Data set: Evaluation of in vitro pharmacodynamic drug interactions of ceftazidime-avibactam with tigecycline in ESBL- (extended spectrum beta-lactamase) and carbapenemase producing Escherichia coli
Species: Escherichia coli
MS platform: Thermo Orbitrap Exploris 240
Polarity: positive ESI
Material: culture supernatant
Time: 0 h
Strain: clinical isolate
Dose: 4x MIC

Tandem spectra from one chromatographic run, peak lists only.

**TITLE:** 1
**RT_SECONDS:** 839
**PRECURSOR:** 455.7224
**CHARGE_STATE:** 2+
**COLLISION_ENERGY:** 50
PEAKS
1. 181.2706|15
2. 207.4247|13
3. 228.3998|78
4. 228.4326|100
5. 374.9092|13
6. 742.3795|15
$$$$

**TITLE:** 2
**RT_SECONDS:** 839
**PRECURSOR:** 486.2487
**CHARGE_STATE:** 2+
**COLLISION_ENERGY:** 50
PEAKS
1. 129.1027|60
2. 140.2173|56
3. 197.3296|56
4. 206.8581|55
5. 228.4231|100
6. 444.4109|57
7. 938.9628|76
$$$$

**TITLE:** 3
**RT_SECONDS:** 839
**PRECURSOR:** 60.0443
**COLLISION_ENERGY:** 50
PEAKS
1. 42.0338|20
2. 43.0178|36
3. 45.6684|3
4. 60.0443|100
$$$$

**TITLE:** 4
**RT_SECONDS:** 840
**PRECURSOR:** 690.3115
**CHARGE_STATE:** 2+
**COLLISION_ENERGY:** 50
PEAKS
1. 143.0818|29
2. 171.0767|32
3. 185.0246|16
4. 187.1082|77
5. 228.4174|100
6. 237.1033|17
7. 357.1762|20
8. 454.2287|23
9. 628.2681|33
10. 711.0831|17
11. 737.9756|18
12. 739.1630|21
13. 751.6365|17
14. 798.3353|38
15. 1251.5692|22
16. 1366.1622|22
$$$$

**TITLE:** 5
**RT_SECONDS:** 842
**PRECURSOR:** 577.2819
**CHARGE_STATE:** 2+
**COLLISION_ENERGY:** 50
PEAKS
1. 127.1086|15
2. 129.1025|61
3. 130.0863|26
4. 136.7675|14
5. 138.6423|15
6. 140.5835|14
7. 147.1134|32
8. 153.6752|16
9. 173.1286|49
10. 201.1235|16
11. 226.1184|21
12. 228.4094|100
13. 244.1296|17
14. 245.1119|19
15. 251.9788|15
16. 262.1407|48
17. 377.1690|33
$$$$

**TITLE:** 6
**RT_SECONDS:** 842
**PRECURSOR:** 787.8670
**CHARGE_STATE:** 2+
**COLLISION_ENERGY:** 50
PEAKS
1. 228.3326|38
2. 228.3933|100
3. 228.4438|100
4. 929.9947|27
5. 1505.8263|27
$$$$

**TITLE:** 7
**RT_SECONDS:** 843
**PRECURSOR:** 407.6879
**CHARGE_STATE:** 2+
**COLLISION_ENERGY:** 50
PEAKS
1. 228.4283|100
2. 569.5693|21
$$$$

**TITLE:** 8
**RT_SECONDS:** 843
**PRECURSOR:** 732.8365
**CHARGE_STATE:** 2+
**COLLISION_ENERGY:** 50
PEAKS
1. 222.0809|18
2. 228.4101|100
3. 261.1328|21
4. 400.6412|22
5. 1330.6942|21
$$$$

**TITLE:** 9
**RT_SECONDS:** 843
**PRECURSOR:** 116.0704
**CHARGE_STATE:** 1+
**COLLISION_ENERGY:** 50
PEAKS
1. 70.0650|100
2. 116.0705|19
$$$$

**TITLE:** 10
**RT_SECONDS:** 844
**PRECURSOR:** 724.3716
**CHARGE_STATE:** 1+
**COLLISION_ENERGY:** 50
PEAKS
1. 112.0871|39
2. 155.0817|30
3. 169.1086|40
4. 199.9686|21
5. 234.8725|20
6. 244.1279|22
7. 298.9756|21
8. 389.8787|21
9. 477.6663|20
10. 511.2554|24
11. 724.3685|100
$$$$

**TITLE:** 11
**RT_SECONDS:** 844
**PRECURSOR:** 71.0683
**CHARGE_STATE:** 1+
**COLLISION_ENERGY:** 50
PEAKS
1. 51.3373|5
2. 58.3239|5
3. 64.5805|5
4. 71.0683|100
$$$$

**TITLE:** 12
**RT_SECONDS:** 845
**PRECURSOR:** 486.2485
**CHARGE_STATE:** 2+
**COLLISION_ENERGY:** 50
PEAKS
1. 107.6018|13
2. 129.1018|32
3. 228.4070|100
4. 228.4387|29
5. 447.0522|14
6. 622.2579|15
$$$$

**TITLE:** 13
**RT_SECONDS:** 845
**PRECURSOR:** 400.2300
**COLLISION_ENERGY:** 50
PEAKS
1. 70.0650|100
2. 84.0808|37
3. 139.0871|92
4. 174.1978|26
5. 209.0924|57
$$$$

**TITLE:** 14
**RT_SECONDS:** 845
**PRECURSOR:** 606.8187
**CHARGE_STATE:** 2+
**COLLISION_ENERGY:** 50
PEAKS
1. 129.1017|12
2. 130.0855|10
3. 228.4178|100
4. 312.6037|9
$$$$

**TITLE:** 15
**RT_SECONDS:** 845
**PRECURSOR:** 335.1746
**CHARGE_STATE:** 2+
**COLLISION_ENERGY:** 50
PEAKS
1. 85.5337|56
2. 86.0601|81
3. 93.6452|53
4. 171.1964|55
5. 180.3191|56
6. 189.0857|66
7. 228.4099|100
8. 288.4793|68
$$$$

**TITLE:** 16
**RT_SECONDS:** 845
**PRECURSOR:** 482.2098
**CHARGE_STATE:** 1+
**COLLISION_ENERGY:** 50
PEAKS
1. 84.0806|100
2. 86.0964|13
3. 129.1023|12
4. 286.0965|8
$$$$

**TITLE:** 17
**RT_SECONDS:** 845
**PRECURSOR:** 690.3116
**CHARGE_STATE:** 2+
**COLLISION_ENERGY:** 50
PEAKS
1. 187.1079|31
2. 228.4171|100
3. 274.8305|13
4. 293.5055|12
5. 336.6055|13
6. 354.1760|13
7. 454.2338|17
8. 517.0118|13
9. 1062.8263|14
10. 1264.3822|16
$$$$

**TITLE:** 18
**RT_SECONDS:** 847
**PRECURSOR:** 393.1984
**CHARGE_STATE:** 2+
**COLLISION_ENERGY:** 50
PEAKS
1. 82.3245|8
2. 84.0806|50
3. 86.0604|28
4. 129.1031|17
5. 130.0862|16
6. 153.0658|8
7. 180.1942|9
8. 195.0763|10
9. 228.3961|36
10. 228.4286|100
11. 323.1314|9
12. 345.3105|8
13. 665.6316|9
$$$$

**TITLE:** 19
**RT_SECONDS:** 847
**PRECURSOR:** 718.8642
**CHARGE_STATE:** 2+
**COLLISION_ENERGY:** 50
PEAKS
1. 171.0763|20
2. 187.1067|27
3. 228.4046|87
4. 228.4350|48
5. 429.0962|16
6. 710.3585|22
7. 718.8591|100
8. 1336.3732|19
$$$$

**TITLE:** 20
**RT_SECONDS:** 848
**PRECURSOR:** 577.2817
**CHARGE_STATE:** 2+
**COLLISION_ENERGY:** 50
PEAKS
1. 126.4403|13
2. 129.1020|26
3. 130.0875|13
4. 146.5955|14
5. 156.7287|13
6. 169.4711|16
7. 221.3930|15
8. 228.4175|100
9. 262.1393|28
10. 377.1685|14
11. 431.8430|16
$$$$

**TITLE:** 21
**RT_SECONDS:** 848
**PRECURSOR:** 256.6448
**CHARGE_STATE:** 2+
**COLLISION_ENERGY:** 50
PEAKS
1. 61.0776|7
2. 70.0651|12
3. 77.4056|7
4. 84.0807|97
5. 86.0963|11
6. 98.0601|12
7. 98.0964|26
8. 110.0712|100
9. 112.0758|7
10. 129.1025|10
11. 130.0861|8
12. 139.0862|12
13. 178.1335|8
14. 223.1447|12
15. 228.3944|14
16. 228.4252|47
17. 374.7156|7
18. 403.2383|9
$$$$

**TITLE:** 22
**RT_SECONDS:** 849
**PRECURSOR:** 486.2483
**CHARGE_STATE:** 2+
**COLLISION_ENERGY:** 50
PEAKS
1. 115.5690|7
2. 129.1022|22
3. 189.3474|9
4. 228.4057|100
5. 228.4377|29
6. 231.1409|8
7. 331.2081|8
8. 364.7088|8
9. 426.9722|7
10. 446.2316|10
11. 462.9546|8
12. 500.9788|8
13. 631.3511|10
$$$$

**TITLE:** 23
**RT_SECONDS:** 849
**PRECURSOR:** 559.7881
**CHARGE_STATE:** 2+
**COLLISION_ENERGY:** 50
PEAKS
1. 169.1081|18
2. 228.4065|100
3. 321.7513|15
4. 411.2285|19
5. 559.7873|27
6. 588.5330|16
7. 1066.1670|18
$$$$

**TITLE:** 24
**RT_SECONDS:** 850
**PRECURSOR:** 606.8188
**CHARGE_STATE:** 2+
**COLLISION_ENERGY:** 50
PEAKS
1. 128.9969|20
2. 129.1022|27
3. 137.1962|17
4. 143.0812|23
5. 171.0768|36
6. 228.4033|100
7. 228.4349|58
8. 427.8759|20
9. 563.8018|21
10. 797.4413|22
11. 913.7462|21
12. 985.1282|22
$$$$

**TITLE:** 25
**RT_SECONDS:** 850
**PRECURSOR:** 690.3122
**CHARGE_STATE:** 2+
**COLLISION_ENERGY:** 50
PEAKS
1. 155.0828|39
2. 168.4686|37
3. 228.4074|100
4. 365.9735|40
5. 556.9565|42
$$$$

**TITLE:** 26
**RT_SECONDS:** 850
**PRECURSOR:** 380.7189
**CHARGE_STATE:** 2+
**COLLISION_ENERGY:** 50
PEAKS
1. 84.0808|100
2. 85.5320|18
3. 98.2223|20
4. 228.3884|30
5. 228.4023|31
6. 228.4580|25
7. 293.7939|20
8. 377.5057|21
9. 406.8006|18
$$$$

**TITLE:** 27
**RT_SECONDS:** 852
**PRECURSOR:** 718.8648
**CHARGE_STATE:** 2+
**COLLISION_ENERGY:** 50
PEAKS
1. 156.8935|5
2. 171.0770|12
3. 187.1073|12
4. 228.4200|23
5. 357.1766|8
6. 414.1963|6
7. 540.7864|5
8. 625.3026|19
9. 630.1423|6
10. 633.8090|13
11. 683.3487|7
12. 683.8478|6
13. 718.8644|100
14. 1035.5341|11
$$$$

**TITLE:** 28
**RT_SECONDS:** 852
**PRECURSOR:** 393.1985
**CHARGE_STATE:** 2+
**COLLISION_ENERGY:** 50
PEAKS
1. 84.0806|19
2. 228.4175|100
3. 580.8163|12
4. 762.7428|12
$$$$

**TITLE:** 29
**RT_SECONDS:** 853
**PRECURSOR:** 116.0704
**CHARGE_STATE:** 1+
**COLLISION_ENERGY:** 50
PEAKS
1. 70.0650|100
2. 116.0705|22
$$$$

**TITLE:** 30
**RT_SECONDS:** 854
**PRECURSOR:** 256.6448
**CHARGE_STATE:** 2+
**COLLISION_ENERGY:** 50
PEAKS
1. 68.8090|7
2. 70.0647|6
3. 74.0787|7
4. 75.9036|6
5. 76.0429|6
6. 84.0808|43
7. 86.0972|7
8. 98.0598|9
9. 98.0965|25
10. 110.0713|31
11. 112.0758|9
12. 129.1020|8
13. 139.0873|8
14. 148.5823|6
15. 211.1435|8
16. 223.1450|11
17. 228.4173|100
18. 239.4055|7
$$$$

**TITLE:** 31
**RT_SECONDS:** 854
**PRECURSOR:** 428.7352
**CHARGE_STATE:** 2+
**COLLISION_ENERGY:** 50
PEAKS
1. 127.4617|8
2. 129.1018|9
3. 139.8165|9
4. 228.4036|100
5. 228.4363|61
6. 347.7397|10
7. 631.3605|13
$$$$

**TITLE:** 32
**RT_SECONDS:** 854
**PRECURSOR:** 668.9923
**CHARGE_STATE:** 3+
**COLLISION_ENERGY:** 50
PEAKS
1. 172.0348|20
2. 187.1083|22
3. 228.3880|58
4. 228.4058|100
5. 228.4633|35
6. 228.5139|21
7. 490.0703|18
8. 647.6613|67
9. 647.9948|52
$$$$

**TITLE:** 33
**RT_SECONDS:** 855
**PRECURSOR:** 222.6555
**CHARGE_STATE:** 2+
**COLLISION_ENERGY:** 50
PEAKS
1. 55.8843|6
2. 60.0555|33
3. 70.0650|100
4. 74.8936|6
5. 82.0652|22
6. 89.0976|19
7. 112.0870|13
8. 112.8752|7
9. 140.9519|6
10. 150.0902|14
11. 211.8388|6
12. 228.3961|19
13. 228.4282|64
14. 253.1686|7
15. 288.2023|11
16. 377.7249|7
17. 387.9796|7
18. 430.7128|7
$$$$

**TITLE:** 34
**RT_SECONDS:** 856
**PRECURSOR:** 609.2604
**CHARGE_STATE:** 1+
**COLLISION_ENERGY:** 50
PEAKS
1. 70.0651|57
2. 84.0808|100
3. 116.9467|38
4. 130.0843|39
5. 154.9093|41
6. 217.1188|44
7. 336.2468|41
8. 479.1869|35
9. 583.2720|44
$$$$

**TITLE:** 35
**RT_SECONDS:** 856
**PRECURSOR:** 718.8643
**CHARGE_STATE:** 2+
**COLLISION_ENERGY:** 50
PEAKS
1. 171.0765|20
2. 187.1081|22
3. 228.4282|24
4. 357.1802|10
5. 395.5637|5
6. 541.0720|4
7. 625.3008|13
8. 625.8029|8
9. 718.8646|100
10. 1035.5267|7
11. 1063.5229|8
12. 1249.5654|6
$$$$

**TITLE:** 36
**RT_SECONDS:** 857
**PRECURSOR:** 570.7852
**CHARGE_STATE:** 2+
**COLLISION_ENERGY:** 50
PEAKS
1. 129.1026|100
2. 154.9416|28
3. 228.4048|99
4. 228.4350|65
5. 388.2456|27
6. 1007.7202|29
7. 1057.5171|35
$$$$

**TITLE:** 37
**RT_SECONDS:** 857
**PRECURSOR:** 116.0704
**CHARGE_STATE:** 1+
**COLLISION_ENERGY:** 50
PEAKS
1. 70.0650|100
2. 116.0705|22
$$$$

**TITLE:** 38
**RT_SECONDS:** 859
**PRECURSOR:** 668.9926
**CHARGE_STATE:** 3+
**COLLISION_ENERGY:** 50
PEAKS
1. 171.0758|14
2. 187.1073|35
3. 218.2740|12
4. 228.3998|66
5. 228.4321|100
6. 277.1355|14
7. 347.4002|13
8. 647.6622|82
9. 647.9930|87
10. 648.3303|29
11. 668.9994|15
12. 869.4271|16
13. 1129.3473|14
$$$$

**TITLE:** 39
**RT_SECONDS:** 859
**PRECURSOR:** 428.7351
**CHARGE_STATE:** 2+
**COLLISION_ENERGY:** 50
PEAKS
1. 93.6927|21
2. 129.1025|45
3. 156.0016|19
4. 188.4793|18
5. 228.3995|65
6. 228.4312|100
7. 331.2081|25
8. 336.0295|17
9. 446.2410|20
10. 631.3520|32
11. 762.1165|23
$$$$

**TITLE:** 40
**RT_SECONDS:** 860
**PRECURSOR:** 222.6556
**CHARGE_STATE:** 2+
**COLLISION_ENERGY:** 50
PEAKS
1. 60.0554|17
2. 70.0650|70
3. 76.0616|11
4. 86.0963|18
5. 110.3735|13
6. 162.6498|14
7. 189.0226|14
8. 210.7551|12
9. 228.4174|100
$$$$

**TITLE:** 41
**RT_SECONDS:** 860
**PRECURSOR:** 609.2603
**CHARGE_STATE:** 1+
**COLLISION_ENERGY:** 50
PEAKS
1. 70.0652|100
2. 119.9519|57
3. 396.6539|70
4. 529.6255|73
$$$$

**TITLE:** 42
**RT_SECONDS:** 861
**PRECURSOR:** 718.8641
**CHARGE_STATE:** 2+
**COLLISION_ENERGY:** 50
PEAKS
1. 153.3569|12
2. 171.0762|21
3. 187.1084|35
4. 208.1101|10
5. 228.3981|23
6. 228.4296|36
7. 323.4124|11
8. 340.2995|10
9. 357.1772|14
10. 394.7798|12
11. 556.3930|10
12. 683.3463|16
13. 718.8619|100
14. 1373.8593|12
$$$$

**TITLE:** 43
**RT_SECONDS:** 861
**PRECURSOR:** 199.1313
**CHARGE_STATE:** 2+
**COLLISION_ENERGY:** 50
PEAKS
1. 55.5206|4
2. 56.0496|8
3. 58.1307|5
4. 59.1265|5
5. 67.0543|9
6. 70.0286|45
7. 74.6612|6
8. 84.0444|36
9. 84.0806|100
10. 86.0966|13
11. 110.0713|54
12. 116.0341|71
13. 116.3179|5
14. 156.0767|48
15. 228.4086|40
$$$$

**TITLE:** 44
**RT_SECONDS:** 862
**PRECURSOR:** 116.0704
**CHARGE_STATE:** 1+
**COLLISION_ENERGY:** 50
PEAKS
1. 70.0650|100
2. 116.0704|21
$$$$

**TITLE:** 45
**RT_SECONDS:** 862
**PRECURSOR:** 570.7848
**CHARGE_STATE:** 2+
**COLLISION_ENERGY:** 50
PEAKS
1. 129.1025|100
2. 132.7273|18
3. 147.1121|21
4. 151.4846|18
5. 169.6208|20
6. 196.3119|20
7. 228.4119|78
8. 303.2036|18
9. 1022.4691|18
$$$$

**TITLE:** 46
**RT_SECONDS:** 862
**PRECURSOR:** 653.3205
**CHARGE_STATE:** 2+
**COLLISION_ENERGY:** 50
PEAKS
1. 143.0816|11
2. 159.8824|8
3. 228.4111|100
4. 246.1663|11
5. 294.4058|10
6. 539.8917|10
7. 653.3229|10
$$$$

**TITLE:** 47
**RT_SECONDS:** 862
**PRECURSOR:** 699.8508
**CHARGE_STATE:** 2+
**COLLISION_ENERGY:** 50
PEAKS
1. 147.1129|30
2. 171.0770|40
3. 228.4008|42
4. 228.4311|100
5. 983.4913|54
$$$$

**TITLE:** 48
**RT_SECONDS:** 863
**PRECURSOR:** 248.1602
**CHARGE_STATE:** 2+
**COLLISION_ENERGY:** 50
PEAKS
1. 56.0494|6
2. 64.2095|4
3. 66.6864|4
4. 70.0653|5
5. 74.0600|24
6. 84.0806|100
7. 127.3047|4
8. 129.1023|19
9. 130.0861|22
10. 131.1753|4
11. 147.1132|14
12. 183.4695|4
13. 228.3986|9
14. 228.4293|15
$$$$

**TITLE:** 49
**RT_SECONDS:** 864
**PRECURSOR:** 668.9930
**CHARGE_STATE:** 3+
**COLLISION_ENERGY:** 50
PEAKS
1. 171.0767|20
2. 187.1086|31
3. 228.4040|33
4. 601.9772|28
5. 647.6614|100
6. 647.9933|69
7. 648.3240|17
8. 869.9195|14
9. 870.4202|14
10. 1722.3054|16
$$$$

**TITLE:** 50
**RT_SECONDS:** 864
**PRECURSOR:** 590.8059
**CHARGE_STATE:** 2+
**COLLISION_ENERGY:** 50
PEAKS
1. 127.0872|10
2. 155.9543|9
3. 165.9660|8
4. 209.8479|9
5. 228.3961|29
6. 228.4278|100
7. 304.9736|9
8. 645.3871|9
9. 712.3289|12
10. 937.4754|11
$$$$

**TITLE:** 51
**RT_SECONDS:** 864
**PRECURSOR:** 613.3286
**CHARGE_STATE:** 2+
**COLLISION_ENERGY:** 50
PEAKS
1. 195.0879|16
2. 205.2783|14
3. 228.4064|100
4. 239.1144|33
5. 268.0544|15
6. 472.8923|13
7. 477.8434|17
8. 650.1838|17
$$$$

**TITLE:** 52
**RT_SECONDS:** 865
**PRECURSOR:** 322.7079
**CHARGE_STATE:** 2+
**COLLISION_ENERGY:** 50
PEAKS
1. 70.0652|15
2. 72.0809|10
3. 84.0807|100
4. 85.5405|7
5. 85.8033|8
6. 86.0965|23
7. 129.1020|9
8. 228.4068|67
9. 228.4384|21
10. 516.3209|8
11. 541.9810|7
$$$$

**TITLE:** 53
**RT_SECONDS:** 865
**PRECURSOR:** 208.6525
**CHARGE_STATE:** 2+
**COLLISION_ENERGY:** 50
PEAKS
1. 70.0650|100
2. 73.4044|7
3. 84.0806|80
4. 86.0965|17
5. 112.0869|14
6. 129.1020|13
7. 130.0860|7
8. 132.6596|8
9. 181.0966|8
10. 228.3993|22
11. 228.4319|30
12. 242.1950|8
13. 379.3311|7
$$$$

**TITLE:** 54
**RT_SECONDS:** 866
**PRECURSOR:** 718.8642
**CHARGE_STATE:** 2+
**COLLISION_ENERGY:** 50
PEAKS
1. 228.4230|100
2. 621.0163|18
3. 718.8679|60
$$$$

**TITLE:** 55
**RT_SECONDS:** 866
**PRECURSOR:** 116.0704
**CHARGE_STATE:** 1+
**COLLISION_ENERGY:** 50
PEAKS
1. 70.0650|100
2. 116.0704|20
$$$$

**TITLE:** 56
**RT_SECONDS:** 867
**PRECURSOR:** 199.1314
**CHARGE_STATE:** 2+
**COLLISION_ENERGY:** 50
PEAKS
1. 56.0494|7
2. 69.0697|4
3. 70.0286|21
4. 84.0443|14
5. 84.0806|100
6. 86.0964|11
7. 95.0602|4
8. 110.0712|47
9. 116.0342|26
10. 156.0767|40
11. 228.4112|11
12. 269.1626|5
$$$$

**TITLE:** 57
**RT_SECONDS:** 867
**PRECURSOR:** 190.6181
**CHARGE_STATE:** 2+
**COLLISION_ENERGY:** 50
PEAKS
1. 56.0494|7
2. 84.0807|100
3. 86.0964|8
4. 95.0604|3
5. 110.0711|53
6. 156.0767|42
7. 228.4203|4
$$$$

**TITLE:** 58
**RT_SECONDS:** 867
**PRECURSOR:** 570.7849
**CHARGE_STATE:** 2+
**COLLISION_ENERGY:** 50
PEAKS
1. 129.1023|19
2. 145.8092|12
3. 167.9216|12
4. 228.4174|100
5. 347.1511|13
6. 476.7285|10
7. 508.2458|12
$$$$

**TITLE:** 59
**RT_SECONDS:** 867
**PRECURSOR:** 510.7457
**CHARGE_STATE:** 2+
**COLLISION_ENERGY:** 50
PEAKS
1. 228.4174|100
$$$$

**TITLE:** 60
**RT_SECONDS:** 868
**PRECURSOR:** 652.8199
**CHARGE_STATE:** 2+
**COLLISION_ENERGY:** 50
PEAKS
1. 228.4050|100
2. 228.4352|66
3. 281.0869|30
4. 652.8223|53
5. 657.5058|30
$$$$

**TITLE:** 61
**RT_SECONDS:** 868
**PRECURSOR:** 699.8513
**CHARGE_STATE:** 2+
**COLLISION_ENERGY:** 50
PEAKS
1. 146.2693|10
2. 147.1125|10
3. 171.0764|24
4. 185.1565|11
5. 193.0947|10
6. 225.3258|11
7. 228.4091|100
8. 388.2194|24
9. 721.2653|15
10. 777.9357|12
11. 983.4872|17
12. 1011.4890|11
13. 1027.7139|12
$$$$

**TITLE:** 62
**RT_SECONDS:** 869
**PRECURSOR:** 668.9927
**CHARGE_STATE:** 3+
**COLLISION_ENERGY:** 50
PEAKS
1. 187.1077|26
2. 228.4060|100
3. 304.5716|19
4. 317.4184|16
5. 647.6605|68
6. 647.9960|88
7. 648.3321|31
8. 718.8635|22
9. 770.3848|17
$$$$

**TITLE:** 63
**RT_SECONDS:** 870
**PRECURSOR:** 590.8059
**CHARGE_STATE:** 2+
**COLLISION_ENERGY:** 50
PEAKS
1. 127.0869|17
2. 129.1025|9
3. 166.6560|7
4. 228.4236|100
5. 353.8402|8
6. 590.8125|10
7. 852.4269|11
8. 909.4604|12
$$$$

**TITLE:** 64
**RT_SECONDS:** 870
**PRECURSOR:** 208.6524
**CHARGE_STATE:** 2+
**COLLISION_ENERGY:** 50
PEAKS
1. 60.0556|9
2. 67.0541|5
3. 69.0698|8
4. 70.0650|92
5. 84.0807|100
6. 85.0646|4
7. 86.0962|16
8. 98.0603|4
9. 112.0867|20
10. 129.1025|10
11. 130.0865|12
12. 138.1285|4
13. 157.1084|10
14. 183.1493|8
15. 225.1714|6
16. 228.4053|16
17. 228.4370|8
18. 242.1976|10
$$$$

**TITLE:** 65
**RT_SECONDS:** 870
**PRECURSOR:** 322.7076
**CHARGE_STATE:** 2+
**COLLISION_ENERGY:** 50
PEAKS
1. 69.8449|4
2. 70.0653|13
3. 72.0808|7
4. 75.4671|3
5. 79.8107|4
6. 84.0807|100
7. 86.0966|19
8. 102.0552|4
9. 116.0707|5
10. 129.1024|7
11. 158.0915|6
12. 175.1186|8
13. 193.3491|3
14. 201.1242|7
15. 218.0779|4
16. 228.4157|14
17. 516.3198|6
18. 568.8839|4
$$$$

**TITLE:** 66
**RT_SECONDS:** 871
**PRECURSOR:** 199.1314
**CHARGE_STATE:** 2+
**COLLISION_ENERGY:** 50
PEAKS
1. 56.0493|7
2. 67.0543|4
3. 70.0288|4
4. 84.0445|3
5. 84.0807|100
6. 86.0964|9
7. 95.0605|5
8. 110.0712|51
9. 116.0345|6
10. 156.0767|46
11. 228.4021|3
12. 228.4325|4
13. 269.1616|3
$$$$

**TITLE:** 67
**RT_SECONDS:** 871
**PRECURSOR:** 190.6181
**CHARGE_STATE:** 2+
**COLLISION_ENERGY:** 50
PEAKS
1. 56.0494|7
2. 83.0606|3
3. 84.0807|100
4. 86.0964|7
5. 95.0606|4
6. 110.0712|53
7. 156.0766|39
$$$$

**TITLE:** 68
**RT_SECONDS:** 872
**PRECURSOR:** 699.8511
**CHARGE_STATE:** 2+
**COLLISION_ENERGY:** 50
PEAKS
1. 174.6079|30
2. 227.1464|33
3. 228.4057|100
4. 228.4357|52
5. 359.5411|34
6. 380.6390|33
7. 615.5884|31
$$$$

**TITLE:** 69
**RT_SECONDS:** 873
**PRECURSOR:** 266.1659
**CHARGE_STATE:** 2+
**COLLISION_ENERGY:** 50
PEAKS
1. 69.0699|11
2. 70.0651|59
3. 84.0806|100
4. 86.0964|16
5. 95.5623|8
6. 110.0715|31
7. 111.5616|9
8. 112.0869|18
9. 127.9089|11
10. 129.1024|26
11. 130.0863|16
12. 158.9873|8
13. 163.5447|8
14. 200.9889|10
15. 228.4003|12
16. 228.4261|25
17. 465.0200|9
$$$$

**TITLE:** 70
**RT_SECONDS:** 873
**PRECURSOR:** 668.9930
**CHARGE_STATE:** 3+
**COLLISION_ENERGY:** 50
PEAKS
1. 188.9057|13
2. 202.7949|12
3. 228.3960|36
4. 228.4287|100
5. 647.6581|56
6. 647.9904|16
7. 692.6183|15
8. 1140.3531|18
9. 1375.9879|16
$$$$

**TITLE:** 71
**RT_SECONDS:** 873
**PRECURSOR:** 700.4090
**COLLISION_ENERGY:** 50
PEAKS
1. 84.0807|51
2. 86.0598|100
3. 129.1016|61
4. 304.1643|76
5. 439.8913|47
6. 607.2213|58
$$$$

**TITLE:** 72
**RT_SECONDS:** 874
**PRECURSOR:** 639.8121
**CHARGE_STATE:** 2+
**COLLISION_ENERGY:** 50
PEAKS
1. 228.4122|100
2. 364.4075|8
3. 639.8155|15
$$$$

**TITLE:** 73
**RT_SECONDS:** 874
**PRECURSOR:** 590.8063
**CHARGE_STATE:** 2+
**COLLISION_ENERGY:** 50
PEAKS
1. 127.0864|20
2. 152.7158|14
3. 211.2457|13
4. 228.4128|100
$$$$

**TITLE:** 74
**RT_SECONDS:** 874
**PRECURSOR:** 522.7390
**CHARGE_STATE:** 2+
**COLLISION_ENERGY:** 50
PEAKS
1. 152.1940|19
2. 167.3035|19
3. 228.3829|32
4. 228.4286|100
5. 344.9637|21
6. 394.5574|17
7. 644.2534|20
8. 824.0159|23
9. 838.1364|25
$$$$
